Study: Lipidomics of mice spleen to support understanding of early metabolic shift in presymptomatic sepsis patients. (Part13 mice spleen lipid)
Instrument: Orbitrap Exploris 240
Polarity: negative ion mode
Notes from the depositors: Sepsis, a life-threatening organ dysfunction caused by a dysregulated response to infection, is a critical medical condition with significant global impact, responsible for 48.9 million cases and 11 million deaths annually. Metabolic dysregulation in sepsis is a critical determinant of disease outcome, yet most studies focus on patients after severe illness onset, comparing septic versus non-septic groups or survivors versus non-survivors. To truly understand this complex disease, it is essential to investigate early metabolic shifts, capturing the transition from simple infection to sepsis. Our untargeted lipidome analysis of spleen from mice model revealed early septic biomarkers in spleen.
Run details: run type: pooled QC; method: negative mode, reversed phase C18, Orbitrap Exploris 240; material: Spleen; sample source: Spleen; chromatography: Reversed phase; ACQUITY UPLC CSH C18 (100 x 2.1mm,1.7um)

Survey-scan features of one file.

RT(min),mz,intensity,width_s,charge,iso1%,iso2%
14.05,1144.133,6.9e5,5,1,94,-
14.05,806.104,3.1e5,7,2,131,-
14.06,1156.165,8.0e5,4,-,-,-
14.06,811.127,3.7e5,5,1,55,46
14.07,1114.227,6.7e5,5,-,-,-
14.07,1322.255,4.8e5,3,-,-,-
14.07,1149.131,3.2e5,3,-,-,-
14.07,637.589,2.9e5,5,1,47,-
14.08,1245.236,3.7e5,3,-,-,-
14.10,206.973,9.3e5,14,-,-,-
14.10,1401.233,4.5e5,6,-,-,-
14.11,1372.164,7.6e5,7,-,-,-
14.11,1404.127,2.8e5,6,1,116,96
14.11,1483.139,2.5e5,4,1,95,-
14.12,1277.296,4.7e5,3,1,108,-
14.13,1097.201,2.5e6,7,-,-,-
14.13,1152.190,2.2e6,5,-,-,-
14.13,1229.204,1.9e6,5,1,112,104
14.13,1151.190,1.9e6,5,-,-,-
14.13,678.604,5.9e5,4,1,46,-
14.13,1148.084,5.5e5,5,-,-,-
14.13,1225.224,4.4e5,3,1,77,60
14.13,692.620,3.6e5,3,1,67,-
14.13,1173.293,3.0e5,5,-,-,-
14.13,1223.223,2.7e5,3,1,86,-
14.13,955.121,2.5e5,5,-,-,-
14.14,1100.196,1.9e6,8,-,-,-
14.14,936.111,7.4e5,6,1,89,47
14.14,935.112,7.2e5,6,-,-,-
14.14,1181.203,5.1e5,3,1,62,67
14.14,1139.241,4.9e5,4,1,72,96
14.14,1185.182,4.8e5,5,1,91,62
14.14,1373.170,4.4e5,12,1,59,52
14.14,1215.132,4.3e5,6,1,83,-
14.14,1214.128,3.2e5,6,-,-,-
14.14,1421.174,3.1e5,6,-,-,-
14.14,1207.087,3.0e5,6,-,-,-
14.14,756.591,2.9e5,5,1,57,-
14.15,1343.159,3.5e5,6,-,-,-
14.15,652.588,3.2e5,3,-,-,-
14.15,1204.099,2.6e5,6,-,-,-
14.16,389.076,9.8e5,6,1,25,15
14.16,996.079,7.1e5,4,1,91,66
14.16,1323.248,4.9e5,2,-,-,-
14.16,1423.177,4.7e5,7,-,-,-
14.16,435.082,3.7e5,6,-,-,-
14.16,817.158,2.9e5,5,-,-,-
14.16,1041.084,2.4e5,3,1,94,76
14.17,842.672,2.4e6,4,1,54,23
14.17,1243.238,1.5e6,3,1,90,63
14.17,1320.257,1.3e6,3,-,-,-
14.17,1241.237,8.7e5,3,1,115,-
14.17,1091.127,7.1e5,3,-,-,-
14.17,832.645,6.1e5,4,1,47,46
14.17,1344.160,5.1e5,6,1,127,-
14.17,910.659,4.8e5,3,1,54,-
14.17,1283.194,3.7e5,3,1,104,-
14.17,235.926,3.6e5,12,-,-,-
14.18,521.083,1.8e6,4,1,52,40
14.18,1143.208,6.8e5,5,1,105,-
14.18,611.133,6.3e5,3,-,-,-
14.18,1361.204,2.8e5,5,-,-,-
14.19,1404.183,8.5e5,7,1,70,46
14.19,1271.228,6.2e5,8,-,-,-
14.19,1146.206,5.8e5,3,-,-,-
14.19,1071.167,5.4e5,7,-,-,-
14.19,1192.101,5.0e5,6,1,103,62
14.19,1191.102,4.1e5,6,-,-,-
14.19,1009.129,4.0e5,3,-,-,-
14.20,1101.191,1.4e6,8,1,61,41
14.20,1323.116,1.4e6,5,1,101,65
14.20,1145.095,1.3e6,8,1,99,103
14.20,1010.130,6.4e5,5,1,77,57
14.20,1018.741,4.0e5,5,1,62,-
14.20,596.101,2.9e5,10,-,-,-
14.20,1330.200,2.6e5,15,-,-,-
14.20,1478.122,2.5e5,8,-,-,-
14.21,298.047,2.1e6,3,-,-,-
14.21,1321.537,1.7e6,3,1,114,-
14.21,1347.323,1.5e6,5,1,125,-
14.21,1413.149,1.4e6,5,1,132,-
14.21,1321.122,1.2e6,3,-,-,-
14.21,951.233,1.2e6,3,1,74,109
14.21,1402.182,1.1e6,7,-,-,-
14.21,791.144,1.1e6,4,1,45,-
14.21,1475.123,9.2e5,7,1,75,47
14.21,1357.299,6.9e5,3,1,69,-
14.21,1473.123,5.8e5,7,1,100,-
14.21,203.074,5.7e5,5,-,-,-
14.21,330.589,5.6e5,3,2,54,-
14.21,330.838,5.6e5,3,2,59,-
14.21,1039.217,5.5e5,12,-,-,-
14.21,1011.201,5.3e5,6,-,-,-
14.21,672.099,5.2e5,3,-,-,-
14.21,671.099,5.1e5,5,-,-,-
14.21,729.177,4.8e5,6,1,71,-
14.21,288.936,4.2e5,6,-,-,-
14.21,206.997,4.1e5,3,-,-,-
14.21,597.100,3.8e5,7,-,-,-
14.21,1174.207,3.5e5,9,-,-,-
14.21,877.213,3.3e5,4,-,-,-
14.21,1074.166,3.2e5,4,-,-,-
14.21,1464.205,3.0e5,25,-,-,-
14.21,1426.193,2.9e5,4,-,-,-
14.21,1437.202,2.8e5,6,-,-,-
14.21,1055.045,2.7e5,5,1,90,-
14.23,1353.191,2.6e6,16,1,123,-
14.23,1099.272,2.0e6,3,1,92,103
14.23,203.087,1.5e6,5,-,-,-
14.23,299.044,1.2e6,4,-,-,-
14.23,445.084,1.1e6,5,1,47,-
14.23,1129.264,1.0e6,5,-,-,-
14.23,1431.119,8.0e5,11,-,-,-
14.23,803.196,6.6e5,3,1,60,76
14.23,1334.302,6.2e5,5,1,129,-
14.23,1449.205,5.3e5,3,1,102,-
14.23,949.164,5.2e5,10,-,-,-
14.23,1355.295,4.7e5,18,1,95,-
14.23,678.604,4.3e5,3,-,-,-
14.23,1376.247,4.3e5,3,1,104,71
14.23,673.099,4.1e5,4,-,-,-
14.23,201.071,3.8e5,4,-,-,-
14.23,951.164,3.7e5,7,-,-,-
14.23,1434.217,3.4e5,14,-,-,-
14.23,878.216,3.3e5,4,-,-,-
14.23,1267.139,3.2e5,6,-,-,-
14.23,879.216,3.1e5,4,-,-,-
14.23,1434.317,3.0e5,4,1,117,-
14.23,879.139,2.9e5,6,-,-,-
14.23,1042.211,2.7e5,7,-,-,-
14.24,1337.269,1.6e6,6,-,-,-
14.24,1130.264,1.4e6,5,1,84,55
14.24,1427.114,7.3e5,16,1,129,-
14.24,1421.240,5.6e5,5,-,-,-
14.24,1299.224,4.3e5,12,-,-,-
14.24,1316.197,2.9e5,6,-,-,-
14.25,927.678,1.1e6,5,-,-,-
14.25,462.116,6.4e5,7,-,-,-
14.25,995.664,4.6e5,5,1,61,-
14.25,463.114,3.8e5,7,-,-,-
14.25,1174.291,3.8e5,10,-,-,-
14.25,849.662,3.6e5,4,-,-,-
14.25,727.107,3.6e5,8,-,-,-
14.26,1352.320,6.8e5,7,1,104,72
14.26,1410.215,6.2e5,6,1,126,-
14.26,817.157,4.8e5,8,1,71,-
14.26,1428.325,2.6e5,8,1,121,-
14.27,1243.244,4.3e5,9,1,75,66
14.28,893.156,2.0e6,6,1,80,80
14.28,1444.250,8.6e5,6,1,117,98
14.28,595.100,6.0e5,8,-,-,-
14.28,1443.246,5.1e5,5,-,-,-
14.28,1432.123,4.5e5,20,1,57,-
14.28,1329.198,4.3e5,11,-,-,-
14.28,1320.259,2.8e5,8,-,-,-
14.28,685.544,2.5e5,3,-,-,-
14.28,1472.348,2.5e5,3,1,109,91
14.29,1161.164,2.4e6,6,-,-,-
14.29,1357.188,1.7e6,17,1,59,28
14.29,1363.211,1.1e6,5,-,-,-
14.29,1285.194,7.1e5,11,1,75,66
14.29,1365.210,6.4e5,6,1,54,-
14.29,1325.205,5.0e5,6,1,123,-
14.30,1145.205,9.7e5,4,1,50,36
14.30,803.105,8.0e5,7,1,69,-
14.30,1143.206,7.6e5,4,1,99,-
14.30,1418.151,5.3e5,14,1,51,-
14.30,1284.195,4.8e5,12,-,-,-
14.30,1263.142,3.9e5,9,-,-,-
14.30,1207.069,2.4e5,10,-,-,-
14.31,1257.287,1.4e6,5,1,103,-
14.31,1185.326,4.7e5,3,1,102,81
14.31,1258.149,3.6e5,4,1,76,66
14.31,1481.143,3.3e5,6,1,123,-
14.31,806.105,3.3e5,6,1,35,-
14.32,235.926,3.3e5,10,-,-,-
14.32,1405.120,2.4e5,7,1,123,96
14.33,1270.177,4.5e5,2,-,-,-
14.33,1276.214,3.8e5,5,1,104,108
14.34,1307.276,1.3e6,4,1,125,-
14.37,1343.162,5.2e5,11,1,128,-
14.37,1349.155,2.5e5,8,1,57,-
14.38,1345.161,9.4e5,8,1,87,71
14.38,206.973,8.0e5,12,-,-,-
14.39,1384.278,5.1e5,8,1,103,87
14.39,781.508,3.0e5,4,1,71,50
14.39,771.479,2.7e5,3,-,-,-
14.40,760.607,1.2e6,3,1,51,-
14.40,705.597,5.6e5,3,1,52,-
14.40,791.537,3.0e5,3,-,-,-
14.40,806.595,2.4e5,3,-,-,-
14.41,1421.172,8.8e5,12,1,122,-
14.41,1372.162,6.8e5,23,1,71,39
14.41,1357.282,4.4e5,10,1,84,53
14.41,1436.216,3.3e5,10,1,93,72
14.42,846.659,1.4e6,4,1,58,39
14.42,656.575,9.1e5,4,1,51,40
14.42,1225.226,5.9e5,3,1,83,67
14.42,992.661,4.7e5,3,1,60,-
14.42,1305.229,4.5e5,5,-,-,-
14.42,873.676,4.4e5,3,1,63,-
14.42,1279.279,3.3e5,12,1,121,-
14.43,924.674,1.4e6,4,1,62,20
14.43,1301.245,6.5e5,5,1,91,-
14.43,1281.281,4.1e5,14,1,66,-
14.43,1223.226,3.8e5,3,1,114,-
14.44,1457.203,1.4e6,21,1,129,-
14.44,746.139,5.1e5,6,-,-,-
14.44,1325.195,4.8e5,10,-,-,-
14.44,1343.261,4.2e5,7,-,-,-
14.44,1255.218,3.2e5,21,-,-,-
14.44,878.134,2.5e5,6,-,-,-
14.45,966.194,1.5e6,5,1,91,54
14.45,1027.247,8.9e5,4,1,54,29
14.45,1408.323,6.9e5,5,1,122,-
14.45,1264.141,6.2e5,7,1,74,64
14.45,876.145,6.1e5,5,-,-,-
14.45,1463.206,5.7e5,44,-,-,-
14.45,1083.150,3.2e5,6,1,78,-
14.45,372.901,2.8e5,6,-,-,-
14.46,1099.272,2.5e6,4,1,100,87
14.46,1175.284,1.6e6,4,1,49,47
14.46,965.194,1.5e6,6,-,-,-
14.46,1173.290,1.3e6,4,1,99,-
14.46,1367.149,1.3e6,22,1,135,-
14.46,298.047,1.2e6,4,-,-,-
14.46,1396.122,1.1e6,4,-,-,-
14.46,1421.345,1.0e6,4,1,133,-
14.46,299.043,9.7e5,4,-,-,-
14.46,1395.575,9.6e5,4,1,130,-
14.46,242.943,9.3e5,75,-,-,-
14.46,378.918,8.2e5,5,-,-,-
14.46,1026.254,7.4e5,4,-,-,-
14.46,1025.250,7.1e5,5,-,-,-
14.46,877.215,7.0e5,4,1,61,75
14.46,310.931,6.2e5,6,-,-,-
14.46,951.232,5.2e5,4,1,71,62
14.46,1443.234,5.0e5,7,-,-,-
14.46,803.196,5.0e5,5,1,70,86
14.46,226.966,4.7e5,3,-,-,-
14.46,1474.212,4.5e5,8,-,-,-
14.46,203.074,4.4e5,4,-,-,-
14.46,1431.322,4.3e5,4,-,-,-
14.46,349.343,4.2e5,3,-,-,-
14.46,206.997,4.0e5,3,-,-,-
14.46,446.906,3.5e5,7,-,-,-
14.46,582.881,3.4e5,6,-,-,-
14.46,349.093,3.4e5,3,2,71,-
14.46,508.876,2.7e5,8,-,-,-
14.47,1410.322,1.5e6,4,1,63,-
14.47,203.087,1.1e6,5,-,-,-
14.47,1299.221,6.3e5,12,-,-,-
14.47,1381.221,4.0e5,17,-,-,-
14.47,514.893,3.9e5,12,-,-,-
14.47,1429.329,3.4e5,6,1,80,-
14.47,1225.130,2.9e5,8,-,-,-
14.47,201.071,2.8e5,3,-,-,-
14.47,1323.110,2.6e5,5,-,-,-
14.47,1480.200,2.6e5,9,-,-,-
14.47,1013.200,2.6e5,4,-,-,-
14.49,1233.257,2.3e6,6,-,-,-
14.49,1462.201,9.6e5,23,-,-,-
14.49,1476.213,8.5e5,8,1,83,86
14.49,1009.132,3.3e5,8,1,79,-
14.50,1486.231,6.3e5,6,1,62,56
14.50,1475.214,5.4e5,8,-,-,-
14.50,1427.339,4.6e5,6,-,-,-
14.51,1484.234,3.4e5,7,1,126,-
14.55,1361.207,1.1e6,11,1,116,-
14.56,1284.195,1.3e6,9,1,111,100
14.56,1283.194,8.6e5,10,-,-,-
14.57,1314.206,4.1e5,9,1,88,58
14.57,1348.157,2.6e5,6,-,-,-
14.58,694.635,1.1e6,4,1,50,22
14.59,1254.214,5.8e5,26,-,-,-
14.59,1343.183,4.6e5,5,-,-,-
14.59,1164.163,3.6e5,6,-,-,-
14.59,684.607,3.0e5,4,-,-,-
14.59,935.112,2.9e5,13,-,-,-
14.59,1330.176,2.5e5,5,1,103,-
14.60,1331.306,9.4e5,4,1,112,106
14.60,325.184,4.9e5,437,1,19,-
14.60,1118.211,4.9e5,7,-,-,-
14.60,1332.171,4.0e5,5,1,86,80
14.60,1425.339,3.4e5,5,-,-,-
14.60,1259.344,3.3e5,3,1,120,108
14.60,668.620,2.8e5,4,1,47,-
14.62,1383.296,1.4e6,4,1,77,54
14.62,1025.162,1.1e6,10,1,96,101
14.62,1381.305,7.5e5,3,1,125,-
14.62,1342.198,6.1e5,4,-,-,-
14.62,1426.340,5.1e5,4,1,113,85
14.62,1350.234,3.1e5,5,1,119,-
14.63,1097.201,2.2e6,6,1,102,100
14.64,1225.226,8.2e5,5,1,77,59
14.64,1303.242,7.6e5,7,1,66,54
14.64,1223.228,5.2e5,6,1,117,-
14.68,680.620,1.6e6,4,1,61,14
14.68,670.591,4.7e5,4,1,58,38
14.68,894.156,2.8e5,9,-,-,-
14.68,1415.157,2.7e5,5,-,-,-
14.68,206.997,2.7e5,3,-,-,-
14.69,1173.289,2.3e6,4,1,97,107
14.69,241.056,2.2e6,4,-,-,-
14.69,387.097,1.5e6,4,1,26,-
14.69,298.046,1.3e6,3,-,-,-
14.69,1101.272,8.2e5,4,1,48,34
14.69,952.233,8.1e5,3,1,79,37
14.69,951.233,7.2e5,4,-,-,-
14.69,1247.307,7.1e5,4,1,116,103
14.69,299.044,7.1e5,3,-,-,-
14.69,1099.271,7.0e5,4,1,103,-
14.69,878.215,6.5e5,4,1,64,47
14.69,877.214,6.2e5,4,-,-,-
14.69,1469.612,5.9e5,3,2,122,-
14.69,1482.344,5.8e5,4,1,123,-
14.69,203.074,3.6e5,5,-,-,-
14.69,1025.252,3.4e5,5,-,-,-
14.69,803.197,2.8e5,5,1,81,-
14.69,367.849,2.7e5,3,2,58,-
14.69,789.145,2.6e5,8,1,77,79
14.69,995.079,2.5e5,10,-,-,-
14.70,1222.131,1.5e6,5,1,51,-
14.70,203.087,8.4e5,5,-,-,-
14.70,1313.183,6.9e5,4,1,49,-
14.70,1026.253,4.0e5,5,1,96,47
14.70,1382.221,3.4e5,38,1,63,-
14.70,1240.145,2.5e5,5,-,-,-
14.71,1379.229,3.2e5,41,1,122,-
14.73,1373.246,3.1e5,10,1,107,-
14.75,1375.245,4.5e5,7,1,85,69
14.75,1452.262,4.3e5,7,1,111,86
14.75,1451.261,3.0e5,8,-,-,-
14.76,1434.212,3.5e5,8,1,137,-
14.77,1499.159,3.9e5,14,-,-,-
14.81,567.088,2.9e5,4,1,58,29
14.82,1173.290,9.3e5,4,1,101,99
14.82,1301.245,7.3e5,8,1,116,-
14.82,1223.228,5.5e5,8,1,120,-
14.83,1225.227,8.3e5,7,1,78,59
14.83,1278.301,3.4e5,4,1,96,75
14.84,1285.194,7.1e5,10,1,83,63
14.84,1405.326,5.9e5,3,1,102,-
14.84,1416.226,5.5e5,3,1,86,78
14.84,1415.234,3.1e5,3,-,-,-
14.84,1426.248,3.0e5,3,1,76,60
14.85,875.145,7.9e5,5,1,87,65
14.85,803.105,6.1e5,7,-,-,-
14.85,1284.195,5.4e5,10,-,-,-
14.85,804.106,5.2e5,6,1,80,42
14.85,1313.206,3.7e5,8,-,-,-
14.85,893.155,3.2e5,7,-,-,-
14.85,789.144,2.9e5,6,-,-,-
14.85,997.076,2.6e5,6,1,44,37
14.85,1333.362,2.4e5,3,1,98,110
14.87,1085.128,1.3e6,6,1,102,100
14.87,1439.193,7.4e5,22,-,-,-
14.87,1179.176,5.1e5,6,1,45,28
14.87,1455.319,5.0e5,4,1,142,-
14.87,1029.159,4.3e5,6,1,44,15
14.87,1090.126,2.5e5,5,1,56,-
14.88,1441.191,1.2e6,21,1,79,57
14.89,951.233,5.9e5,4,1,96,90
14.89,1321.327,3.5e5,5,1,124,-
14.90,298.047,7.6e5,3,-,-,-
14.90,240.058,7.4e5,4,1,8,-
14.90,1247.307,6.7e5,3,1,123,-
14.90,241.056,6.1e5,4,-,-,-
14.90,1488.286,5.5e5,12,1,133,97
14.90,1026.253,5.2e5,4,1,85,49
14.90,1025.252,4.8e5,4,-,-,-
14.90,299.043,3.9e5,4,1,14,-
14.90,1487.287,3.6e5,12,-,-,-
14.90,877.213,2.6e5,5,1,81,62
14.92,684.606,1.1e6,5,1,47,39
14.92,1440.193,1.0e6,21,-,-,-
14.93,711.625,4.3e5,4,1,40,-
14.95,1375.247,3.7e5,9,1,80,66
14.96,1454.261,3.3e5,9,1,68,39
14.96,1451.262,3.1e5,9,1,123,-
14.97,1301.244,4.3e5,5,1,109,109
14.97,1435.213,3.1e5,7,1,84,74
14.97,1223.228,3.0e5,5,1,108,-
14.97,1165.260,2.8e5,5,1,82,57
14.98,461.116,5.3e5,5,1,41,28
14.98,1225.227,4.7e5,5,1,76,55
14.98,1241.278,2.9e5,4,1,108,90
15.07,743.139,1.7e6,9,-,-,-
15.07,744.139,1.3e6,8,1,71,35
15.07,965.194,3.3e5,16,1,95,71
15.08,224.027,2.1e6,4,1,8,7
15.08,297.047,1.9e6,4,-,-,-
15.08,225.025,1.7e6,4,-,-,-
15.08,1322.329,5.0e5,4,1,106,79
15.08,240.058,4.9e5,4,-,-,-
15.08,241.056,4.3e5,4,-,-,-
15.08,1025.252,3.9e5,4,1,96,97
15.08,298.047,3.7e5,4,-,-,-
15.08,696.651,3.7e5,4,1,48,16
15.08,1321.329,3.7e5,4,-,-,-
